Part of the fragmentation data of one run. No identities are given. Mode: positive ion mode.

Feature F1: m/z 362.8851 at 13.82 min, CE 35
strong (>30%): 83.2961 88.1425 95.5202 107.2191 107.2229 129.5524 173.4635 247.1417 311.9131

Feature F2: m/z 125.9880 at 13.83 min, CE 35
strong (>30%): 56.9646 84.9595
medium (5-30%): 102.9700

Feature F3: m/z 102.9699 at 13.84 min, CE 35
strong (>30%): 86.0596
medium (5-30%): 56.9645 58.0087 84.9594

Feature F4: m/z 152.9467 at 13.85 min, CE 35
strong (>30%): 56.0285 57.0845 91.9716 102.0216 107.0004 125.0705 130.0162

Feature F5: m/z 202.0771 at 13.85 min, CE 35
strong (>30%): 202.0769
weak (<5%): 61.8864 73.9952 100.0582 100.0619 109.1107 125.9881 137.8556 141.9630

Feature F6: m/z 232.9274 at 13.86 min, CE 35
strong (>30%): 76.9888 84.9594 87.8698 90.0741 169.9006 173.0702 185.8755

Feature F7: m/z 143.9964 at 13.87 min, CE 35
strong (>30%): 56.9645 84.9593
medium (5-30%): 98.0959 102.9697 116.9715 140.9306

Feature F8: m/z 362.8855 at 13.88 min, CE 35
strong (>30%): 69.0151 108.6807 114.6702 120.8419 122.6534 137.3896 143.2493 173.4565 173.4651 180.6537 285.3789

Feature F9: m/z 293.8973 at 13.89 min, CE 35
strong (>30%): 94.1315 144.1050 144.9479 188.0022

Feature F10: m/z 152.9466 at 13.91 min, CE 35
strong (>30%): 88.9900 105.0015 107.0004 108.0439 130.0163

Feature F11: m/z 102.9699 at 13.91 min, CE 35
strong (>30%): 86.0596
medium (5-30%): 56.9645 58.9850 97.0868

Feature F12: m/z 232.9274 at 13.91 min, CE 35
strong (>30%): 174.0064 196.1168 224.7637

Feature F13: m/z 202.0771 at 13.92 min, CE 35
strong (>30%): 202.0770
weak (<5%): 78.9203 163.7940 164.1387

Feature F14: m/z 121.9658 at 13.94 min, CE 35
strong (>30%): 51.7210 52.0264 72.6184 72.7057 76.4732 79.5293 87.5872 93.0569 97.6216 99.2296 104.8362

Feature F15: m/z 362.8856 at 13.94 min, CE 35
strong (>30%): 173.4595 273.2458
medium (5-30%): 72.3709 73.3690 77.0794 92.9275 309.5321

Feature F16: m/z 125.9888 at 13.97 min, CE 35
strong (>30%): 56.9645 84.9593
medium (5-30%): 102.9698

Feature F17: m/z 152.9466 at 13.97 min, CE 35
strong (>30%): 55.9507 61.9218 102.0216 107.0004 115.0689 125.0705

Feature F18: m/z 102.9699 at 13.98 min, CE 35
strong (>30%): 56.9645 86.0597
medium (5-30%): 50.3231 59.2414 67.5132 69.1800 75.5136 93.2949 93.8192 94.7102

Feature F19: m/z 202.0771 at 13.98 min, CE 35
strong (>30%): 202.0769
medium (5-30%): 147.3543 173.4640
weak (<5%): 57.2272 59.4944 128.3890 147.3455 147.3633 147.3721 147.3809 152.2706 160.5753 177.5408 198.4156

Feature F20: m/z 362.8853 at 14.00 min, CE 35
strong (>30%): 97.8715 136.9224 158.1318 344.2604

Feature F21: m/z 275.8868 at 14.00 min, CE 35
strong (>30%): 126.0460 152.8259 192.7826 247.2013

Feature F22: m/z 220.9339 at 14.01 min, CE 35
strong (>30%): 90.9762 173.4623
medium (5-30%): 53.5898 57.1582 61.4474 78.0235 78.3416 81.5068 112.3999 161.1054

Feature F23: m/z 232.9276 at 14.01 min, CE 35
strong (>30%): 53.5732 53.7596 54.7759 56.7936 59.2607 98.9654 106.6518 111.7025 112.6812 126.3368 128.2236 169.8446 173.4645

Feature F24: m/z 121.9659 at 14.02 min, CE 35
strong (>30%): 62.9287 71.0600 84.0839 94.0646 107.0723

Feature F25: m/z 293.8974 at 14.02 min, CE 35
strong (>30%): 93.0969 116.0609 137.0795 165.1855 218.9099 277.7868 282.1643

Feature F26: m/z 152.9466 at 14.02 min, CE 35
strong (>30%): 78.1015 100.8681 102.0215 107.0006 130.0159 130.1038

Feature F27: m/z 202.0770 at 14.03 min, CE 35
strong (>30%): 202.0770
weak (<5%): 102.0909 105.9203 184.0527

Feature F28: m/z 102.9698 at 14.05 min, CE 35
strong (>30%): 86.0596
medium (5-30%): 56.9645 71.0134 74.0426

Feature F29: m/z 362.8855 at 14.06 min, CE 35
strong (>30%): 62.0221 157.9960 166.9944 240.1700 250.9357

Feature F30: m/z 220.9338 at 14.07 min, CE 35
strong (>30%): 90.9762 173.4580
medium (5-30%): 59.4380 59.4832 61.8841 70.2092 74.5032 76.7788 76.9036 112.8107 135.2456 163.3218 174.9381

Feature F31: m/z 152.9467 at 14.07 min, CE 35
strong (>30%): 83.9726 102.0213 107.0003 108.0440 111.8840 130.0165 134.0955

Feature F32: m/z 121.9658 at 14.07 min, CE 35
strong (>30%): 93.0571 94.0646 103.8817

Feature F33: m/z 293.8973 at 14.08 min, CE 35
strong (>30%): 94.0645 171.8533 219.9798 233.1384

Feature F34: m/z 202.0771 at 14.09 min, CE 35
strong (>30%): 202.0770
weak (<5%): 78.9462 89.8819 92.1038 100.9256 135.1568

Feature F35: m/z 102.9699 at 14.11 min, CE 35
strong (>30%): 86.0596
medium (5-30%): 67.2542 84.0526 91.8102 92.9304 95.3909

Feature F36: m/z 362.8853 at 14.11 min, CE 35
strong (>30%): 89.8757 114.0849 145.8369 160.1694 236.3007 307.8671

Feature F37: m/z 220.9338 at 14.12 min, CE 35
strong (>30%): 90.9762 173.4630
medium (5-30%): 90.1271 100.9965 101.2443 116.2196 122.5681 173.5948

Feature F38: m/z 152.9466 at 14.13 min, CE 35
strong (>30%): 76.8821 100.0348 102.0216 107.0003 108.0438 112.0055 119.8462 141.1615

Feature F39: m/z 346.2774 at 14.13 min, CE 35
strong (>30%): 75.0257 93.0362 117.0724 286.2177 304.2293
medium (5-30%): 107.9463 122.0605

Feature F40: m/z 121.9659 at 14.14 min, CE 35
strong (>30%): 62.9289 93.0570 94.0647 116.0731

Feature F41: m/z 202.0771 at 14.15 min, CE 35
strong (>30%): 202.0771
medium (5-30%): 173.4575 173.4658
weak (<5%): 52.8073 55.1240 107.2005 108.8265 109.0145 117.5645 119.2468 133.4633 136.2440 142.7312 156.5363 173.4505 173.4733

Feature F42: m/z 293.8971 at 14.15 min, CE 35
strong (>30%): 66.0876 69.8815 119.3037 147.3393 147.3474 147.3570 147.3664 147.3747 147.3846 173.4596 197.5524 219.8117 230.4801 242.3502
medium (5-30%): 57.7061 99.7854

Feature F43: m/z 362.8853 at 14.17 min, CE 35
strong (>30%): 71.8892 82.0105 98.8645 136.9968 138.9989 220.7806 235.2976 350.9846

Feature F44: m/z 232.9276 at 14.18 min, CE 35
strong (>30%): 68.0921 78.1002 84.0490 90.9664 107.0386 140.9941 209.1306

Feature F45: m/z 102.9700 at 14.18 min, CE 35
strong (>30%): 86.0596
medium (5-30%): 60.0780 68.1646 74.4562 82.7934 88.4357 91.5415 92.4005

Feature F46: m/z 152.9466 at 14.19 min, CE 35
strong (>30%): 53.0445 102.0215 107.0003 108.0437 130.0162 145.9411

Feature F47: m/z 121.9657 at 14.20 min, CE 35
strong (>30%): 79.0414 80.0491 93.0570

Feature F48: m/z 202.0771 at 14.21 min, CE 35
strong (>30%): 202.0769
medium (5-30%): 173.4567 173.4658
weak (<5%): 70.1538 81.8146 102.0906 176.4457

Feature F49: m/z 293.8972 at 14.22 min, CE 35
strong (>30%): 173.4583
medium (5-30%): 64.3043 73.6881 82.1318 99.2699 103.8632 114.4503 173.4674 190.3793

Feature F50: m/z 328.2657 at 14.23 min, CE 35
strong (>30%): 75.0257 93.0362 98.9838
medium (5-30%): 60.8919 89.0593 117.0727 233.0818 260.7327 303.3012

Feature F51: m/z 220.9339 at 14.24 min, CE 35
strong (>30%): 90.9762 173.4626
medium (5-30%): 56.9646 77.7999 78.5418 88.3872 99.3962 184.2498 194.7112 207.5984

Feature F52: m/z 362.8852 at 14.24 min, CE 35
strong (>30%): 70.1161 75.5782 79.1383 83.1920 147.3510 147.3598 147.3687 147.3782 173.4609 203.0669 209.4151 225.2100 245.8904

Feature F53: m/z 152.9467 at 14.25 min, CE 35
strong (>30%): 84.0293 84.1186 88.9899 102.0214 130.0162

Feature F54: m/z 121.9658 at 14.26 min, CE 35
strong (>30%): 59.9037 80.0490 93.0568

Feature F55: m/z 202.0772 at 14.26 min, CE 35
strong (>30%): 202.0769
medium (5-30%): 173.4602
weak (<5%): 52.2719 68.3348 158.5823 175.8589

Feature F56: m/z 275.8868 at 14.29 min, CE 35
strong (>30%): 61.0805 84.9595 97.0324 98.0052 122.1468 126.0674 162.8862 163.9073 248.8991 263.8826

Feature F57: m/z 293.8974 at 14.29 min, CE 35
strong (>30%): 62.5781 70.3053 73.5838 91.4494 92.6497 147.3377 147.3464 147.3556 147.3648 147.3736 173.4572 173.4640 190.0102 197.7231 210.0020 237.9657 241.4882 248.4761

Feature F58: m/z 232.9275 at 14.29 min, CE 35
strong (>30%): 91.4726 173.4632
medium (5-30%): 61.6339 63.9045 67.4371 70.4981 71.7523 73.4936 74.2831 74.4182 95.6801 100.8119 134.5079 140.5783 145.6355 172.8046 178.6482 179.4574

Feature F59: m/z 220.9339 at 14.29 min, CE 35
strong (>30%): 90.9762 173.4608
medium (5-30%): 64.4105 71.0251 71.3384 72.5354 84.7064 113.6006 181.5255

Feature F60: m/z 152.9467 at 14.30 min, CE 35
strong (>30%): 51.0072 80.0491 102.0214 107.0003 108.0438 130.0161

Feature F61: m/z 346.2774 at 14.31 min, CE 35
strong (>30%): 75.0257 93.0361 117.0725 304.2296
medium (5-30%): 68.0983 75.0278 173.1085 251.8025 278.8679 286.2187 316.1601

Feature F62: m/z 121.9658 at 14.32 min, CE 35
strong (>30%): 54.9513 77.9275 80.0492 93.0567 94.0648

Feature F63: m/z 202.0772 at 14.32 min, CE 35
strong (>30%): 202.0770
medium (5-30%): 173.4583
weak (<5%): 53.4981 55.6153 55.6169 61.5870 66.7466 69.2554 75.6068 104.3524 141.4086 167.1055 183.1205

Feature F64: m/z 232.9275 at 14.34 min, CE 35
strong (>30%): 71.0353 71.0398 222.1892 223.9037

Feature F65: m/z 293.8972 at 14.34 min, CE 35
strong (>30%): 173.4606
medium (5-30%): 59.3477 63.4197 70.1193 81.0067 85.4419 92.8616 136.2492 157.0493 158.7860 256.3586

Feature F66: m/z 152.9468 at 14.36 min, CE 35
strong (>30%): 68.9324 107.0005 108.0441 125.0705 130.0166 140.9270

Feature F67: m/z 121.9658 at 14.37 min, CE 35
strong (>30%): 53.0493 62.9288 80.0492 91.8994 94.0647

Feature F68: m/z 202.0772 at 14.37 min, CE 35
strong (>30%): 202.0769
medium (5-30%): 173.4562 173.4653
weak (<5%): 57.2969 97.3559 120.1793

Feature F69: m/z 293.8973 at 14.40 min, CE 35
strong (>30%): 63.0978 63.6710 68.8880 95.8901 126.6124 173.4565 173.4656
medium (5-30%): 65.8225 85.0188 192.3924

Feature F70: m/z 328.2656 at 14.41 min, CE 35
strong (>30%): 93.0361 98.9837
medium (5-30%): 71.0562 71.8864 75.0257 89.0592 117.0726 143.0546 204.1024 283.1740

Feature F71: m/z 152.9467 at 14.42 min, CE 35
strong (>30%): 52.8956 64.9579 107.0003 111.1262 126.0543 130.0163 132.8634

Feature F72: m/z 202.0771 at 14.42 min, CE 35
strong (>30%): 202.0770
weak (<5%): 70.0617 102.0910 161.1479 173.2211

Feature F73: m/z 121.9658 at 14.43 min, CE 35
strong (>30%): 51.9390 60.0846 62.9288 73.0405 93.0569 94.0647

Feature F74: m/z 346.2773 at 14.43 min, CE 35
strong (>30%): 75.0257 93.0362 117.0726 304.2291
medium (5-30%): 71.9317 75.0816 75.9066 200.8406 286.2191 325.2869

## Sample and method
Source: Homo sapiens
Mass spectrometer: Obitrap ID-X Tribrid
Decomposition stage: Skeletonised
Clinical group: deceased body donor
Method: HILIC, positive ESI, metabolomics
Time: 790 days post-mortem
Material: tibial bone
Data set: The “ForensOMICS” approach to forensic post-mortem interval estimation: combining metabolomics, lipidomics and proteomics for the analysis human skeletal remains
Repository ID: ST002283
